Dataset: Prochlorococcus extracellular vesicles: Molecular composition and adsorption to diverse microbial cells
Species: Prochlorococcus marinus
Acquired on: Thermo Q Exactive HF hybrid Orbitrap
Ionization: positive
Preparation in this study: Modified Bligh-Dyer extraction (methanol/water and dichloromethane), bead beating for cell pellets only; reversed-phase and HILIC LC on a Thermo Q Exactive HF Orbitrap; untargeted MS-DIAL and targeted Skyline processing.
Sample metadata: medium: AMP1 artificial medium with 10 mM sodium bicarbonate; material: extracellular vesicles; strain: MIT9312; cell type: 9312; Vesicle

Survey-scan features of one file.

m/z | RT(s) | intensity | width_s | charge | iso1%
296.046 | 674 | 4.2e4 | 47 | - | -
106.087 | 676 | 2.0e5 | 174 | - | -
105.045 | 676 | 4.5e4 | 83 | - | -
132.077 | 679 | 8.2e4 | 13 | - | -
252.144 | 680 | 8.4e4 | 67 | - | -
296.005 | 680 | 7.8e4 | 9 | - | -
274.023 | 681 | 1.5e5 | 11 | 1 | 26
143.120 | 681 | 7.2e4 | 53 | - | -
272.295 | 681 | 6.6e4 | 211 | - | -
103.098 | 681 | 4.3e4 | 58 | - | -
192.138 | 682 | 5.1e4 | 157 | - | -
355.934 | 682 | 4.6e4 | 92 | - | -
223.116 | 683 | 3.3e5 | 752 | - | -
131.118 | 687 | 3.2e5 | 159 | - | -
285.030 | 687 | 4.9e4 | 58 | - | -
186.160 | 687 | 1.7e5 | 51 | - | -
130.159 | 688 | 1.1e5 | 748 | - | -
245.201 | 688 | 6.2e4 | 145 | - | -
120.973 | 689 | 1.5e5 | 142 | - | -
181.040 | 689 | 6.3e4 | 131 | - | -
214.166 | 689 | 4.2e4 | 55 | - | -
165.064 | 693 | 1.7e5 | 39 | - | -
187.108 | 697 | 5.9e4 | 119 | - | -
167.061 | 697 | 4.8e4 | 19 | - | -
268.249 | 700 | 6.2e4 | 107 | - | -
210.072 | 701 | 4.5e4 | 147 | - | -
128.118 | 703 | 6.0e5 | 104 | - | -
183.073 | 703 | 1.6e5 | 148 | - | -
812.140 | 703 | 1.3e5 | 33 | 1 | 30
96.081 | 703 | 5.9e4 | 240 | - | -
90.055 | 703 | 4.6e4 | 106 | - | -
162.103 | 703 | 4.3e4 | 175 | - | -
195.032 | 704 | 1.8e5 | 11 | - | -
102.034 | 705 | 1.1e5 | 196 | - | -
86.097 | 705 | 4.8e4 | 32 | - | -
109.076 | 706 | 5.8e5 | 4 | - | -
115.087 | 706 | 4.9e5 | 4 | - | -
117.066 | 706 | 4.9e5 | 4 | - | -
113.108 | 706 | 4.5e5 | 4 | - | -
142.098 | 706 | 3.9e5 | 6 | - | -
